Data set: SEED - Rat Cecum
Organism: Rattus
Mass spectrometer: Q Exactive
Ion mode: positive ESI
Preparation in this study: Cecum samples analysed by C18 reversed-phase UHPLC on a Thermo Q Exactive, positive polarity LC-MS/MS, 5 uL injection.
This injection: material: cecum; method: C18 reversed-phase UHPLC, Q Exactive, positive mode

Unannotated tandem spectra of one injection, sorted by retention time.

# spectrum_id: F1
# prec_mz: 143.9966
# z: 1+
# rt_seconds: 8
Ion m/z;I
56.9652;0.01
71.9519;0.01
78.9972;0.05
83.9299;0.01
84.9597;1.00
97.0075;0.11
102.0130;0.04
102.9480;0.02
102.9701;0.16
119.9510;0.01
120.0234;0.38
120.9808;0.06
121.0263;0.02
121.9659;0.06
122.0190;0.51

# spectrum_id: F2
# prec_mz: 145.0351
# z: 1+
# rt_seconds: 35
Ion m/z;I
60.0812;0.05
60.9868;0.01
72.0811;0.05
78.9969;0.01
84.9597;0.13
87.0439;0.10
97.0076;0.07
100.0214;0.02
102.9706;0.01
103.0543;0.04
104.0088;0.04
116.0241;0.01
117.0699;0.01
121.9660;0.07
122.0190;1.00
123.0226;0.02
126.0369;0.01

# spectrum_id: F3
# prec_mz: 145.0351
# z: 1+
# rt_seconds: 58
Ion m/z;I
62.9293;0.01
72.0809;0.01
78.9972;0.02
84.9597;0.15
87.0441;0.02
97.0077;0.08
102.9700;0.01
104.0088;0.02
118.0650;0.19
121.9659;0.10
122.0190;1.00
145.0353;0.01

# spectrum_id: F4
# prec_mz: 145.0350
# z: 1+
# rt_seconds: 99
Ion m/z;I
78.9972;0.02
84.9596;0.16
97.0074;0.08
102.9704;0.02
104.0085;0.04
120.0241;0.01
121.9658;0.11
122.0190;1.00
145.0359;0.02

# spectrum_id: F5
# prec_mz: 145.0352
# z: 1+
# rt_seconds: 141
Ion m/z;I
62.9294;0.03
78.9972;0.02
84.9597;0.12
97.0075;0.07
102.9700;0.01
104.0088;0.02
121.9659;0.13
122.0191;1.00
145.0351;0.01

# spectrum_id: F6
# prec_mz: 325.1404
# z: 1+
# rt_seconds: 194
Ion m/z;I
68.0405;0.05
72.9642;0.04
75.9913;0.05
120.0417;0.05
124.9244;0.05
146.8605;0.05
160.0757;1.00
202.0843;0.27
229.0165;0.06
254.0288;0.06
265.2768;0.06
325.1394;0.45

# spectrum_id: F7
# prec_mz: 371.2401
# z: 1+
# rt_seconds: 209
Ion m/z;I
107.9390;0.05
164.8641;0.05
224.9564;0.06
232.0585;0.33
247.0813;0.16
309.7916;0.05
371.2385;1.00

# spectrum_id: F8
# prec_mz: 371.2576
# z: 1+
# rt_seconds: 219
Ion m/z;I
81.0701;0.06
95.0856;0.17
105.0700;0.07
107.0855;0.08
119.0853;0.06
121.1010;0.05
123.0800;0.14
145.1009;0.07
157.1009;0.15
159.1166;0.15
169.1005;0.06
171.1160;0.06
173.1329;0.07
183.1173;0.05
199.1478;0.06
211.1474;0.23
213.1638;0.07
225.1638;0.08
227.1437;0.06
235.1486;0.05
245.1535;0.06
252.1864;0.05
253.1951;0.05
317.2259;0.06
335.2354;0.28
353.2473;0.88
354.2517;0.08
371.2613;1.00

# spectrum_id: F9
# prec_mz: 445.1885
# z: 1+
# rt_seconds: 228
Ion m/z;I
95.0855;0.11
119.0852;0.08
121.1013;0.14
124.9156;0.08
185.8289;0.09
229.7358;0.09
323.0965;0.10
329.2101;0.10
347.2184;0.10
365.2323;0.17
385.1673;0.13
445.1880;1.00

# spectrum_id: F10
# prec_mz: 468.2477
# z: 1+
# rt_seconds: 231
Ion m/z;I
61.9134;0.01
94.0446;0.01
112.9882;0.01
121.0889;0.02
140.1103;0.01
164.0703;0.06
180.1008;0.02
271.1437;0.02
283.1407;0.02
285.1588;0.14
286.1637;0.02
343.1646;0.27
344.1723;1.00
345.1761;0.10
468.2487;0.23

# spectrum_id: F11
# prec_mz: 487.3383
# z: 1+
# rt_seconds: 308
Ion m/z;I
70.0674;0.01
330.2916;0.01
409.1826;0.01
411.1975;0.07
429.2079;0.12
430.9319;0.01
446.2219;0.02
447.2187;0.18
487.3402;1.00

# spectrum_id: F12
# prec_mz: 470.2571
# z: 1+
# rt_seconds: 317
Ion m/z;I
76.1065;0.05
290.3219;0.05
429.2307;0.34
447.2405;1.00
448.2453;0.09
465.2467;0.05

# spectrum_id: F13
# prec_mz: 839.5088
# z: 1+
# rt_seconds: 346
Ion m/z;I
91.9134;0.02
213.2227;0.02
249.1011;0.02
364.4225;0.02
409.1809;0.16
411.1974;1.00
412.2012;0.08
425.1756;0.02
427.1936;0.10
428.2048;0.04
429.2084;0.73
430.2124;0.08
447.2192;0.04
726.0948;0.02

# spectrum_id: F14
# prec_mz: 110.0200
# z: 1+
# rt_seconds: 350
Ion m/z;I
67.0545;0.10
69.0450;0.02
72.9374;0.04
77.9989;0.13
81.0700;0.03
86.0063;0.02
87.0040;1.00
90.9476;0.01
96.0092;0.10

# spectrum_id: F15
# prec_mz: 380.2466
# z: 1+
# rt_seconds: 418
Ion m/z;I
321.2100;0.46
322.2129;0.06
336.1699;0.04
339.1831;0.07
339.2202;1.00
340.2234;0.06
346.2664;0.04
351.2771;0.03
357.2310;0.41

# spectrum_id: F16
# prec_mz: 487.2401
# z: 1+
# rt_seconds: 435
Ion m/z;I
91.9108;0.12
121.1213;0.06
152.0478;0.07
159.1848;0.07
167.0014;0.08
267.1642;0.07
332.3270;0.07
354.0704;0.09
402.3220;0.07
419.2514;1.00
420.2584;0.15

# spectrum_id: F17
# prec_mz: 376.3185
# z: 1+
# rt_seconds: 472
Ion m/z;I
73.0084;0.05
95.0185;0.05
108.0841;0.05
153.9104;0.06
154.0981;0.06
290.8978;0.08
333.1518;0.10
335.1659;1.00
336.1678;0.12
376.3192;0.44

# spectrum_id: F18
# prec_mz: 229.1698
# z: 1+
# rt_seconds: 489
Ion m/z;I
58.0319;0.05
229.1699;1.00

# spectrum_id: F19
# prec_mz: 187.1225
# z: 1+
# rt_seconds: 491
Ion m/z;I
50.9503;0.02
55.0550;0.03
88.0215;0.16
98.0701;0.02
112.1280;0.03
122.9648;0.20
187.1227;1.00

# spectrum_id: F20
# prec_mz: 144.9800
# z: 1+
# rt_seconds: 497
Ion m/z;I
62.9294;0.21
80.9394;0.01
103.9554;0.14
120.9648;0.02
121.9660;1.00
144.9824;0.04

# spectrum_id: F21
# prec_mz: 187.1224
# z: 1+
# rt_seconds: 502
Ion m/z;I
79.0012;0.02
83.0853;0.02
88.0215;0.11
122.9640;0.13
145.9804;0.02
187.1226;1.00

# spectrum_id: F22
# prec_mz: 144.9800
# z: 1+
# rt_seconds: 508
Ion m/z;I
62.9294;0.18
103.9555;0.14
120.9648;0.02
121.9660;1.00
144.9818;0.05

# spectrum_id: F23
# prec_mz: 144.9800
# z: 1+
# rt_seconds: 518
Ion m/z;I
62.9293;0.22
103.9554;0.13
121.9659;1.00
144.9818;0.05

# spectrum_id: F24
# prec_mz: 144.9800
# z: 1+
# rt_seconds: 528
Ion m/z;I
62.9293;0.20
103.9553;0.13
120.9646;0.02
121.9659;1.00
144.9819;0.04

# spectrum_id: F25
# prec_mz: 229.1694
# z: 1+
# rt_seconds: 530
Ion m/z;I
228.1743;0.24
228.2318;0.04
229.1446;0.05
229.1692;1.00

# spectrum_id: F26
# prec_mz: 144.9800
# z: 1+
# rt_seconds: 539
Ion m/z;I
62.9294;0.21
103.9554;0.13
120.9649;0.02
121.9660;1.00
144.9821;0.04

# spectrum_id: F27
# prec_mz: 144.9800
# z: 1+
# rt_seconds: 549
Ion m/z;I
62.9294;0.20
103.9554;0.12
120.9649;0.02
121.9660;1.00
144.9822;0.04

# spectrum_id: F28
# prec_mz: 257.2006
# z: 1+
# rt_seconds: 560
Ion m/z;I
56.0310;0.04
76.0047;0.04
90.0434;0.05
133.9570;0.05
173.9885;0.06
194.1940;0.05
257.2006;1.00

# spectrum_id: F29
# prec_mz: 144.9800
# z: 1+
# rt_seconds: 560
Ion m/z;I
62.9293;0.19
103.9555;0.16
120.9650;0.02
121.9660;1.00
144.9821;0.04

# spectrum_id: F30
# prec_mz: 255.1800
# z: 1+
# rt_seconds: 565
Ion m/z;I
97.8537;0.71
147.9104;0.94
196.0380;0.86
244.8759;1.00
247.7739;0.91

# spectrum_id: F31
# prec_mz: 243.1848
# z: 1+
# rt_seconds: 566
Ion m/z;I
52.4768;0.03
64.6152;0.04
70.2838;0.03
126.4162;0.04
162.5361;0.05
235.9800;0.04
243.1847;1.00

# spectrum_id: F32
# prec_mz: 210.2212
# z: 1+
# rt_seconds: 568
Ion m/z;I
125.9803;0.04
128.9505;0.22
146.9617;0.04
151.0116;0.06
151.0477;0.05
152.0065;0.42
168.0768;0.06
210.2215;1.00

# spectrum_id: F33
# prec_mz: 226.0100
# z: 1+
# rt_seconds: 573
Ion m/z;I
69.0703;0.88
87.9440;0.77
116.1294;1.00
164.9552;0.93

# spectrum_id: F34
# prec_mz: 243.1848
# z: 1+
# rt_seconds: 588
Ion m/z;I
54.4779;0.05
72.1027;0.06
77.5344;0.07
85.4969;0.06
88.7567;0.06
243.1853;1.00

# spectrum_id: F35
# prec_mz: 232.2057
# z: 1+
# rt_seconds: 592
Ion m/z;I
148.1119;0.05
232.2061;1.00

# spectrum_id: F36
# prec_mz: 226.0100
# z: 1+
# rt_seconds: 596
Ion m/z;I
118.8501;0.94
125.8285;1.00

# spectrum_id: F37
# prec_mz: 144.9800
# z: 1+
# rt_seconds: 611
Ion m/z;I
62.9294;0.19
103.9555;0.11
120.9649;0.03
121.9660;1.00
131.9618;0.01
144.9818;0.04

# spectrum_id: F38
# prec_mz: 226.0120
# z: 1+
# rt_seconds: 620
Ion m/z;I
114.8929;1.00
136.8884;0.90

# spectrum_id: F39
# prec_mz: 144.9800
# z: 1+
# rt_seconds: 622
Ion m/z;I
62.9294;0.21
80.9394;0.01
103.9554;0.16
120.9645;0.02
121.9659;1.00
122.9700;0.01
144.9822;0.04

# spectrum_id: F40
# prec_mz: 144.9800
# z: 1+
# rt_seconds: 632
Ion m/z;I
62.9293;0.21
103.9555;0.14
120.9647;0.02
121.9659;1.00
131.9614;0.01
144.9819;0.04

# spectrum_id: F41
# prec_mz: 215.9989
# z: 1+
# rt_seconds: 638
Ion m/z;I
87.9767;1.00
118.0655;0.62

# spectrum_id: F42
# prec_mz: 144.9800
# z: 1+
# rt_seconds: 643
Ion m/z;I
62.9294;0.18
103.9554;0.12
120.9651;0.01
121.9659;1.00
144.9819;0.04

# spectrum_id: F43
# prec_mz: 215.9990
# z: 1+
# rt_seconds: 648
Ion m/z;I
59.9577;0.12
87.9770;1.00
129.0576;0.13
173.9886;0.31

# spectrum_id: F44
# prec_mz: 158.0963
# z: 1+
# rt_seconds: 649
Ion m/z;I
52.9507;0.03
82.9544;0.02
90.9766;0.18
102.0913;0.05
115.9650;0.03
117.9594;0.05
158.0963;1.00

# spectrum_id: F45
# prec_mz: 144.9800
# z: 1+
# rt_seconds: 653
Ion m/z;I
62.9294;0.17
103.9554;0.11
121.9660;1.00
144.9817;0.03

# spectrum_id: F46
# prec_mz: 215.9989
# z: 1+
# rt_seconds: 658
Ion m/z;I
87.9768;1.00
173.9884;0.79

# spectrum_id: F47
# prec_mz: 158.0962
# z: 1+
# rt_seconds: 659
Ion m/z;I
90.9766;0.32
98.9483;0.03
102.0913;0.05
117.9597;0.05
158.0963;1.00

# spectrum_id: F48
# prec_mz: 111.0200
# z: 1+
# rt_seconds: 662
Ion m/z;I
50.0453;0.32
69.0448;0.73
70.0654;0.69
83.0604;0.63
88.0042;1.00
99.0587;0.38

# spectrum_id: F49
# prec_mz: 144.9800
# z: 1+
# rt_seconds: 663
Ion m/z;I
62.9294;0.19
103.9553;0.13
120.9645;0.01
121.9659;1.00
144.9819;0.04

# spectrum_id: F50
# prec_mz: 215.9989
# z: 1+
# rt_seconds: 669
Ion m/z;I
61.0851;0.09
74.8778;0.12
87.9769;1.00
97.0993;0.10
127.1550;0.12
147.9229;0.10
173.9888;0.41

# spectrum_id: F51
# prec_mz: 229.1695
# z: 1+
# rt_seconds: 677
Ion m/z;I
51.0572;0.04
109.1424;0.04
229.1692;1.00
